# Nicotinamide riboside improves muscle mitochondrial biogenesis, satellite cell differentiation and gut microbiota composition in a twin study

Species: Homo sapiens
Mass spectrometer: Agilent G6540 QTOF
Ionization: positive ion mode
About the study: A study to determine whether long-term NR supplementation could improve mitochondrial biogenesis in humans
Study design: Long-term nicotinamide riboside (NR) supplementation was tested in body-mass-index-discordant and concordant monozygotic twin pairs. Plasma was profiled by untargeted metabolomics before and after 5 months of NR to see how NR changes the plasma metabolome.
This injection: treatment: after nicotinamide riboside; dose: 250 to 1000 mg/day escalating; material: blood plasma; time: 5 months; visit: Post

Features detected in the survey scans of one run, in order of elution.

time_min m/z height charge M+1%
2.38 157.170 4.5e2 - -
2.38 521.272 3.9e2 - -
2.38 270.155 3.9e2 - -
2.39 663.454 2.2e3 - -
2.39 212.144 1.3e3 - -
2.39 172.097 5.0e2 - -
2.39 234.221 4.2e2 - -
2.39 675.677 4.0e2 - -
2.40 288.290 1.9e3 - -
2.40 428.383 7.5e2 - -
2.40 524.372 6.5e2 - -
2.40 111.092 4.8e2 - -
2.40 237.236 4.4e2 - -
2.40 782.565 4.0e2 - -
2.41 156.103 1.1e3 - -
2.41 171.149 4.8e2 - -
2.41 388.258 3.9e2 - -
2.42 131.163 5.3e2 - -
2.42 229.200 4.5e2 - -
2.42 330.098 4.1e2 - -
2.42 498.402 3.8e2 - -
2.43 391.286 6.8e2 - -
2.43 358.094 6.6e2 - -
2.43 290.286 6.5e2 - -
2.43 155.118 4.8e2 - -
2.43 100.112 3.8e2 - -
2.45 257.223 6.7e2 - -
2.45 364.306 5.6e2 - -
2.45 410.352 4.3e2 - -
2.46 344.230 4.6e2 - -
2.47 105.954 2.0e3 - -
2.47 312.326 1.0e3 - -
2.47 352.318 4.7e2 - -
2.47 62.929 4.3e2 - -
2.47 156.110 4.2e2 - -
2.47 136.050 4.1e2 - -
2.47 89.060 3.8e2 - -
2.48 304.128 4.5e2 - -
2.48 158.965 3.9e2 - -
2.49 326.147 8.6e2 - -
2.49 322.283 5.9e2 - -
2.49 312.157 5.2e2 - -
2.49 152.100 4.3e2 - -
2.49 124.040 4.1e2 - -
2.50 199.128 6.9e2 - -
2.50 510.357 5.5e2 - -
2.51 158.118 1.4e3 - -
2.51 484.407 4.1e2 - -
2.51 170.128 3.8e2 - -
2.52 448.306 1.7e3 1 30
2.52 644.495 7.2e2 - -
2.52 422.349 5.5e2 - -
2.52 708.497 5.0e2 - -
2.52 585.477 4.7e2 - -
2.53 488.298 1.8e3 1 46
2.53 466.317 1.2e3 - -
2.53 430.294 1.1e3 - -
2.53 469.391 7.0e2 - -
2.53 208.136 4.4e2 - -
2.53 171.147 4.2e2 - -
2.53 759.576 3.9e2 - -
2.54 363.310 7.9e2 - -
2.55 378.325 7.8e2 - -
2.55 172.098 5.7e2 - -
2.55 203.064 5.6e2 - -
2.55 153.138 4.6e2 - -
2.55 760.580 4.3e2 - -
2.56 260.150 1.7e3 1 25
2.56 707.491 7.6e2 - -
2.56 195.185 5.9e2 - -
2.56 148.112 4.6e2 - -
2.57 279.169 9.3e2 - -
2.57 337.142 8.9e2 - -
2.57 351.330 7.6e2 - -
2.57 234.222 6.1e2 - -
2.57 347.314 5.4e2 - -
2.58 237.234 6.4e2 - -
2.58 372.275 5.1e2 - -
2.58 364.142 4.7e2 - -
2.58 114.127 4.4e2 - -
2.59 64.016 1.6e3 - -
2.59 122.081 1.3e3 - -
2.59 259.014 8.4e2 - -
2.59 585.476 4.9e2 - -
2.59 710.205 4.7e2 - -
2.59 227.209 4.3e2 - -
2.59 601.469 4.2e2 - -
2.60 190.050 1.7e3 - -
2.60 288.087 6.0e2 - -
2.60 181.170 4.5e2 - -
2.60 176.143 3.9e2 - -
2.60 115.086 3.8e2 - -
2.61 289.293 7.8e2 - -
2.61 178.089 7.0e2 - -
2.61 266.172 4.4e2 - -
2.61 398.373 4.3e2 - -
2.61 566.570 4.0e2 - -
2.62 658.510 1.1e3 - -
2.62 196.146 7.8e2 - -
2.62 265.119 5.7e2 - -
2.63 223.216 5.0e2 - -
2.63 214.181 4.9e2 - -
2.63 172.132 4.6e2 - -
2.64 158.068 6.5e2 - -
2.64 199.126 6.1e2 - -
2.64 672.525 5.3e2 - -
2.64 242.220 5.1e2 - -
2.64 256.175 4.4e2 - -
2.64 408.332 4.1e2 - -
2.64 924.014 3.8e2 - -
2.65 143.118 1.1e3 - -
2.65 381.341 5.7e2 - -
2.65 364.305 5.1e2 - -
2.65 454.375 4.5e2 - -
2.65 157.168 3.9e2 - -
2.66 209.103 1.5e3 - -
2.66 336.315 1.1e3 - -
2.66 266.223 8.6e2 - -
2.66 386.125 6.7e2 - -
2.66 541.449 5.8e2 - -
2.66 309.297 5.5e2 - -
2.66 229.196 5.0e2 - -
2.66 521.340 4.5e2 - -
2.66 185.164 4.2e2 - -
2.66 288.228 3.9e2 - -
2.67 322.286 7.3e2 - -
2.67 274.015 5.6e2 - -
2.68 333.301 8.3e2 - -
2.68 226.127 7.3e2 - -
2.68 557.445 5.4e2 - -
2.68 158.963 4.5e2 - -
2.68 454.370 3.8e2 - -
2.69 226.179 7.8e2 - -
2.69 300.207 4.2e2 - -
2.69 306.279 4.1e2 - -
2.70 299.139 6.0e2 - -
2.70 280.240 5.7e2 - -
2.70 119.090 4.9e2 - -
2.70 156.112 4.5e2 - -
2.71 111.091 7.0e2 - -
2.71 199.129 5.9e2 - -
2.71 193.144 4.7e2 - -
2.71 497.343 4.5e2 - -
2.73 682.356 1.5e3 1 39
2.73 660.374 1.4e3 1 45
2.73 382.378 8.1e2 - -
2.73 565.567 7.3e2 - -
2.74 192.103 5.2e2 - -
2.74 484.338 4.7e2 - -
2.75 702.536 6.2e2 - -
2.75 243.137 4.7e2 - -
2.76 243.287 8.7e2 - -
2.76 469.394 7.2e2 - -
2.76 137.046 4.3e2 - -
2.76 330.189 4.0e2 - -
2.77 265.117 5.7e2 - -
2.77 601.469 5.2e2 - -
2.78 318.191 1.1e3 - -
2.78 571.460 9.7e2 - -
2.78 237.233 5.3e2 - -
2.78 105.041 4.9e2 - -
2.78 139.050 4.4e2 - -
2.79 122.054 1.0e3 - -
2.79 114.055 8.8e2 - -
2.80 557.445 5.8e2 - -
2.80 422.347 4.3e2 - -
2.81 453.398 9.1e2 - -
2.81 144.102 5.7e2 - -
2.81 274.018 5.1e2 - -
2.82 158.118 1.6e3 - -
2.82 226.181 5.8e2 - -
2.82 157.170 5.7e2 - -
2.82 931.528 4.5e2 - -
2.82 887.569 4.1e2 - -
2.83 627.534 1.8e3 - -
2.83 584.479 7.8e2 - -
2.83 625.519 6.2e2 - -
2.83 162.127 5.8e2 - -
2.84 909.547 1.3e3 - -
2.84 628.526 1.1e3 - -
2.84 181.133 5.5e2 - -
2.84 319.283 5.0e2 - -
2.84 312.155 4.7e2 - -
2.84 267.171 4.5e2 - -
2.84 454.374 4.0e2 - -
2.84 759.567 4.0e2 - -
2.85 644.495 7.8e2 - -
2.85 262.253 6.7e2 - -
2.85 226.177 6.6e2 - -
2.85 322.287 6.5e2 - -
2.86 363.310 7.4e2 - -
2.86 223.217 4.8e2 - -
2.86 255.205 4.6e2 - -
2.86 147.984 4.6e2 - -
2.86 386.121 4.1e2 - -
2.87 528.433 5.9e2 - -
2.87 391.341 5.8e2 - -
2.87 243.134 5.4e2 - -
2.87 180.103 5.1e2 - -
2.88 391.283 6.6e2 - -
2.88 155.117 5.0e2 - -
2.88 398.375 4.8e2 - -
2.89 203.064 5.9e2 - -
2.89 76.076 5.7e2 - -
2.89 484.384 4.3e2 - -
2.89 924.016 3.9e2 - -
2.89 218.140 3.9e2 - -
2.90 285.299 8.7e2 - -
2.90 428.383 8.5e2 - -
2.90 300.204 6.7e2 - -
2.90 406.329 5.1e2 - -
2.90 356.080 4.4e2 - -
2.91 266.220 5.0e2 - -
2.92 239.149 8.4e2 - -
2.92 171.150 5.7e2 - -
2.92 131.162 4.2e2 - -
2.92 119.088 4.2e2 - -
2.93 229.198 6.6e2 - -
2.93 166.086 6.5e2 - -
2.93 881.512 5.4e2 - -
2.93 440.381 5.4e2 - -
2.93 330.191 5.1e2 - -
2.93 174.125 5.1e2 - -
2.93 178.160 4.0e2 - -
2.94 145.133 8.8e2 - -
2.94 409.371 8.4e2 - -
2.94 156.113 4.5e2 - -
2.95 599.504 1.3e3 - -
2.95 210.160 6.9e2 - -
2.95 250.177 4.7e2 - -
2.96 286.140 7.4e2 - -
2.96 372.276 5.0e2 - -
2.97 316.322 6.9e2 - -
2.97 300.203 5.2e2 - -
2.97 364.144 4.9e2 - -
2.97 364.308 4.5e2 - -
2.97 139.050 4.0e2 - -
2.98 227.154 7.1e2 - -
3.00 185.165 4.6e2 - -
3.00 136.051 4.5e2 - -
3.01 333.303 6.4e2 - -
3.01 172.097 4.0e2 - -
3.02 365.344 5.3e2 - -
3.02 211.143 4.7e2 - -
3.02 266.107 4.1e2 - -
3.03 319.284 4.9e2 - -
3.03 197.126 4.8e2 - -
3.03 250.174 4.4e2 - -
3.03 119.090 3.7e2 - -
3.04 290.284 4.9e2 - -
3.04 222.113 3.8e2 - -
3.04 156.111 3.8e2 - -
3.05 199.129 8.0e2 - -
3.06 226.180 7.4e2 - -
3.06 322.283 7.1e2 - -
3.06 231.172 5.7e2 - -
3.06 213.196 5.5e2 - -
3.06 237.231 5.2e2 - -
3.06 180.101 3.9e2 - -
3.07 469.392 7.8e2 - -
3.07 386.124 5.3e2 - -
3.08 203.064 9.2e2 - -
3.08 359.121 6.6e2 - -
3.08 385.348 5.9e2 - -
3.08 341.173 5.0e2 - -
3.08 603.530 4.8e2 - -
3.08 111.091 4.1e2 - -
3.09 601.514 6.6e2 1 47
3.10 150.113 1.3e3 - -
3.10 276.196 1.0e3 - -
3.10 285.297 6.9e2 - -
3.10 538.537 6.6e2 - -
3.10 391.285 6.2e2 - -
3.10 283.175 4.7e2 - -
3.10 408.182 4.0e2 - -
3.11 80.947 6.8e2 - -
3.11 272.234 6.5e2 - -
3.11 158.964 6.3e2 - -
3.11 251.182 3.8e2 - -
3.13 86.909 2.3e3 - -
3.13 127.935 6.4e2 - -
3.13 109.076 6.4e2 - -
3.13 210.160 6.3e2 - -
3.13 174.127 3.9e2 - -
3.14 125.938 1.1e3 - -
3.14 280.238 5.7e2 - -
3.14 708.494 3.8e2 - -
3.15 322.287 6.5e2 - -
3.15 378.328 5.4e2 - -
3.15 679.511 5.2e2 - -
3.15 166.087 5.0e2 - -
3.15 325.201 4.6e2 - -
3.15 208.133 4.2e2 - -
3.16 688.519 5.6e2 - -
3.16 170.127 4.3e2 - -
3.17 308.295 1.7e3 1 24
3.17 364.341 1.6e3 - -
3.17 145.985 1.1e3 - -
3.17 139.050 3.9e2 - -
3.18 227.175 1.3e3 - -
3.18 157.170 5.4e2 - -
3.19 289.291 6.0e2 - -
3.19 90.935 6.0e2 - -
3.19 659.513 5.8e2 - -
3.19 408.330 5.0e2 - -
3.19 229.196 4.6e2 - -
3.20 168.123 6.1e2 - -
3.20 142.097 4.8e2 - -
3.20 136.050 4.8e2 - -
3.20 672.526 4.2e2 - -
3.20 454.373 3.8e2 - -
3.21 336.313 9.2e2 - -
3.21 226.105 4.8e2 - -
3.21 577.517 4.2e2 - -
3.21 223.215 3.8e2 - -
3.22 144.102 2.0e3 - -
3.22 333.299 8.7e2 - -
3.22 244.190 5.6e2 - -
3.22 193.142 4.6e2 - -
3.23 497.424 9.7e2 - -
3.23 425.366 8.4e2 - -
3.23 575.501 7.0e2 - -
3.23 119.089 5.4e2 - -
3.23 484.393 4.9e2 - -
3.23 347.316 3.9e2 - -
3.24 227.154 5.2e2 - -
3.24 365.346 4.5e2 - -
3.24 206.190 4.3e2 - -
3.24 141.101 4.1e2 - -
3.24 484.407 4.0e2 - -
3.25 281.091 6.2e2 - -
3.25 155.118 4.7e2 - -
3.25 254.163 4.4e2 - -
3.25 162.127 4.2e2 - -
3.26 358.834 1.7e3 - -
3.26 274.873 1.3e3 - -
3.26 190.912 1.1e3 - -
3.26 701.407 1.0e3 - -
3.26 266.153 6.6e2 - -
3.26 176.142 3.9e2 - -
3.27 142.087 1.2e3 - -
3.27 376.297 8.3e2 - -
3.27 422.303 7.9e2 - -
3.27 230.187 6.5e2 - -
3.27 610.718 6.3e2 - -
3.27 322.285 4.6e2 - -
3.28 189.053 8.7e2 - -
3.28 183.006 7.3e2 - -
3.28 778.639 7.3e2 - -
3.28 575.490 6.6e2 - -
3.29 1134.454 1.4e3 - -
3.29 546.728 1.1e3 - -
3.30 1046.498 2.3e3 1 42
3.30 628.690 2.1e3 - -
3.30 1130.457 2.1e3 1 49
3.30 966.532 1.3e3 - -
3.30 376.807 9.0e2 - -
3.30 1466.303 8.8e2 - -
3.30 630.687 8.3e2 - -
3.30 357.241 7.8e2 - -
3.30 702.411 6.1e2 - -
3.30 922.556 6.1e2 - -
3.30 1088.477 5.7e2 - -
3.30 921.557 5.4e2 - -
3.30 265.130 4.6e2 - -
3.31 415.282 2.3e3 1 30
3.31 1300.378 2.1e3 1 45
3.31 1214.420 1.9e3 1 46
3.31 798.609 1.1e3 - -
3.31 714.649 8.6e2 - -
3.31 1510.284 6.3e2 - -
3.31 1426.323 6.2e2 - -
3.31 1172.432 5.2e2 - -
3.31 548.362 4.8e2 - -
3.31 920.556 4.6e2 - -
3.31 1508.282 4.5e2 - -
3.31 1556.260 4.5e2 - -
3.31 884.574 4.2e2 - -
3.31 1388.340 4.2e2 - -
3.31 1256.391 4.1e2 - -
3.31 603.519 4.1e2 - -
3.31 1089.968 4.1e2 2 211
3.31 1052.489 3.8e2 - -
3.32 1216.418 2.1e3 1 41
3.32 1384.341 1.9e3 1 35
3.32 1468.300 1.6e3 1 71
3.32 1298.380 1.5e3 - -
3.32 1552.264 1.4e3 1 66
3.32 591.386 1.2e3 1 26
3.32 1089.477 1.2e3 1 74
3.32 517.351 1.1e3 - -
3.32 473.323 9.6e2 1 49
3.32 1550.264 9.1e2 1 76
3.32 1258.391 7.8e2 1 87
3.32 1257.397 7.6e2 1 90
3.32 462.764 7.4e2 - -
3.32 679.438 5.4e2 - -
3.32 1428.322 5.2e2 - -
3.32 1220.410 4.6e2 - -
3.33 429.297 1.2e3 1 35
